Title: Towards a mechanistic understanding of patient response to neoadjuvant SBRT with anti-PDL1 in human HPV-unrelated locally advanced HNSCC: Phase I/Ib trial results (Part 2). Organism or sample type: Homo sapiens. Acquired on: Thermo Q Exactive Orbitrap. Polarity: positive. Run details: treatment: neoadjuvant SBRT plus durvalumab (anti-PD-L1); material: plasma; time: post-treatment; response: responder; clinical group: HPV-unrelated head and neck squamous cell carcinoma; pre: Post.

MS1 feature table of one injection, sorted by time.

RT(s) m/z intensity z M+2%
54 205.086 8.6e4 - -
54 294.959 7.6e4 - -
54 342.015 5.1e4 - -
54 779.855 3.9e4 - -
54 431.001 3.6e4 - -
54 249.951 3.5e4 - -
54 88.503 3.2e4 - -
54 83.085 3.2e4 - -
54 152.071 3.0e4 - -
54 237.087 3.0e4 - -
54 235.003 1.1e5 - -
54 201.955 9.6e4 - -
54 293.973 6.1e4 - -
54 351.012 5.0e4 - -
54 187.126 4.5e4 - -
54 285.984 4.3e4 - -
54 210.009 4.2e4 - -
54 318.999 4.1e4 - -
54 129.054 3.3e4 - -
55 362.983 4.0e4 - -
55 474.952 3.8e4 - -
55 466.952 3.1e4 - -
55 186.993 2.8e4 - -
55 168.013 4.3e5 - -
55 291.975 3.4e5 - -
55 79.021 3.2e5 - -
55 196.008 1.4e5 - -
55 113.071 1.4e5 - -
55 310.003 1.1e5 - -
55 144.138 9.7e4 - -
55 164.136 8.8e4 - -
55 196.993 7.8e4 - -
55 314.982 7.1e4 - -
55 304.983 5.6e4 - -
55 129.066 4.5e4 - -
55 256.030 4.2e4 - -
55 674.834 3.9e4 - -
55 208.065 3.0e4 - -
55 332.977 1.8e5 - -
55 328.014 7.6e4 - -
55 150.027 7.2e4 - -
55 169.122 5.4e4 - -
55 304.024 4.8e4 - -
55 335.986 4.2e4 - -
55 321.998 4.1e4 - -
55 244.987 3.9e4 - -
55 167.017 3.6e4 - -
55 143.107 3.2e4 - -
56 166.018 4.8e4 - -
56 179.093 3.8e4 - -
56 169.013 3.1e4 - -
56 144.997 7.2e4 - -
56 619.974 7.2e4 - -
56 172.993 5.8e4 - -
57 219.966 1.4e5 - -
57 292.954 3.5e4 - -
57 317.939 4.9e4 - -
58 112.519 7.4e4 - -
58 194.049 3.6e4 - -
58 154.997 3.8e4 - -
58 190.988 2.7e4 - -
58 240.987 1.1e5 - -
58 153.002 5.8e4 - -
58 338.034 3.8e4 - -
58 232.953 3.8e4 - -
58 163.075 3.6e4 - -
58 324.946 3.5e4 - -
58 111.092 3.3e4 - -
58 158.977 3.2e4 - -
58 198.041 3.2e4 - -
58 126.091 3.2e4 - -
58 199.169 2.9e4 - -
59 291.951 3.8e5 - -
59 172.977 2.8e5 - -
59 224.039 2.0e5 - -
59 265.980 3.7e4 - -
59 124.039 2.7e4 - -
59 214.003 8.5e4 - -
59 282.930 6.1e4 - -
59 201.024 4.6e4 - -
59 298.949 4.0e4 - -
59 127.039 3.5e4 - -
59 155.070 3.0e4 - -
60 196.045 3.3e5 - -
60 130.982 5.1e4 - -
60 138.055 3.5e4 - -
60 299.933 3.2e4 - -
60 281.922 1.9e5 - -
60 322.949 1.1e5 - -
60 152.939 1.1e5 - -
60 112.519 7.8e4 - -
60 283.919 7.8e4 - -
60 152.003 5.8e4 - -
60 371.020 4.4e4 - -
60 96.515 3.5e4 - -
60 101.011 3.1e4 - -
60 292.953 2.8e4 - -
60 155.994 5.8e4 - -
60 79.018 5.6e4 - -
60 369.351 3.2e4 - -
